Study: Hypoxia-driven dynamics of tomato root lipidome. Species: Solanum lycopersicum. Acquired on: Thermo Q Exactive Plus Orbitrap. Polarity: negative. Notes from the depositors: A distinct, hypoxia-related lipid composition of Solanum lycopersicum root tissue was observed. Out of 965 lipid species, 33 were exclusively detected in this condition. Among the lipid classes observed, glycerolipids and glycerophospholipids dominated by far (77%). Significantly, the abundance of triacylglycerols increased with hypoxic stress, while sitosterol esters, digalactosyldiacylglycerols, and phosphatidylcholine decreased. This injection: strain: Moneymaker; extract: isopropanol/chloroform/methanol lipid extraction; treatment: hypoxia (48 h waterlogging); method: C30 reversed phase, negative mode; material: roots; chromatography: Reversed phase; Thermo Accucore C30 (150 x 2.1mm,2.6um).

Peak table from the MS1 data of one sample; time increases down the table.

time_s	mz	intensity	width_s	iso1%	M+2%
70	281.176	2.1e5	14	-	-
70	285.207	2.1e5	13	-	-
70	211.133	2.1e5	19	-	-
70	412.084	2.0e5	16	-	-
70	395.244	1.9e5	5	-	-
70	245.176	1.6e5	11	-	-
70	287.223	1.5e5	14	-	-
70	351.088	1.4e5	6	-	-
70	263.165	1.1e5	8	-	-
70	367.212	1.1e5	11	-	-
70	351.218	1.0e5	11	-	-
70	223.046	9.3e4	14	-	-
70	210.077	7.7e4	13	-	-
70	401.064	7.3e4	6	-	-
70	101.023	7.1e4	22	-	-
70	197.060	7.0e4	13	-	-
70	191.107	5.7e4	13	-	-
72	201.149	4.4e5	10	-	-
72	361.133	3.4e5	8	-	-
72	225.149	2.9e5	10	-	-
72	533.314	2.5e5	5	-	-
72	445.114	2.1e5	10	-	-
72	313.238	2.1e5	11	-	-
72	307.192	2.0e5	14	-	-
72	399.203	1.9e5	6	-	-
72	357.228	1.7e5	10	-	-
72	463.270	1.6e5	6	-	-
72	355.213	1.6e5	34	-	-
72	535.328	1.6e5	6	-	-
72	511.096	1.5e5	6	-	-
72	197.986	1.5e5	10	-	-
72	132.899	9.9e4	11	-	-
72	385.223	8.7e4	11	-	-
72	112.998	7.3e4	40	-	-
74	194.082	4.3e5	10	-	-
74	382.239	3.7e5	5	-	-
74	381.153	3.1e5	13	-	-
74	242.082	2.9e5	10	-	-
74	271.192	2.1e5	10	-	-
74	296.032	2.0e5	8	-	-
74	473.291	1.8e5	5	-	-
74	170.832	1.7e5	13	-	-
74	339.233	1.3e5	13	-	-
74	439.065	1.1e5	8	-	-
74	428.070	1.1e5	8	-	-
74	419.244	1.1e5	5	-	-
74	118.945	8.5e4	6	-	-
75	278.025	5.0e5	16	-	-
75	397.196	3.3e5	5	-	-
75	148.918	2.6e5	40	-	-
75	397.148	2.2e5	14	-	-
75	215.084	2.1e5	6	-	-
75	215.165	1.8e5	16	-	-
75	352.993	1.5e5	16	-	-
75	243.033	1.5e5	11	-	-
75	367.085	1.5e5	13	-	-
75	168.835	1.3e5	6	-	-
75	350.992	1.2e5	13	-	-
75	349.994	1.2e5	5	-	-
75	236.083	9.8e4	30	-	-
75	410.140	5.5e4	14	-	-
77	249.149	2.9e5	24	-	-
77	369.153	2.5e5	19	-	-
77	239.067	1.9e5	24	-	-
77	454.130	1.2e5	26	-	-
77	293.140	9.2e4	21	-	-
77	405.276	5.8e4	22	-	-
78	133.922	5.2e5	19	-	-
78	426.138	8.7e4	19	-	-
78	262.030	8.0e4	14	-	-
78	312.146	7.4e4	21	-	-
78	107.925	5.3e4	82	-	-
80	536.299	7.2e4	6	-	-
82	395.171	5.5e5	30	23	-
82	146.922	5.4e5	25	-	-
82	554.170	4.0e5	27	-	-
82	661.325	2.6e5	18	-	-
82	269.176	2.3e5	22	-	-
82	334.166	2.1e5	27	-	-
82	541.102	1.4e5	8	-	-
82	540.117	5.4e4	24	-	-
83	147.920	3.3e5	148	-	-
85	293.101	1.7e5	16	-	-
86	252.044	1.5e5	6	-	-
86	179.027	1.0e5	16	-	-
86	309.119	9.4e4	11	-	-
86	337.151	7.6e4	8	-	-
86	355.104	6.2e4	14	-	-
86	193.034	5.2e4	75	-	-
88	158.967	7.5e4	8	-	-
88	335.150	6.9e4	10	-	-
88	265.005	5.2e4	10	-	-
90	178.977	1.0e5	117	-	-
90	265.287	6.1e4	11	-	-
91	267.153	2.1e5	11	-	-
91	286.052	1.4e5	13	-	-
91	258.057	1.1e5	16	-	-
91	396.088	1.0e5	14	-	-
91	287.904	8.3e4	14	-	-
91	413.079	6.2e4	10	-	-
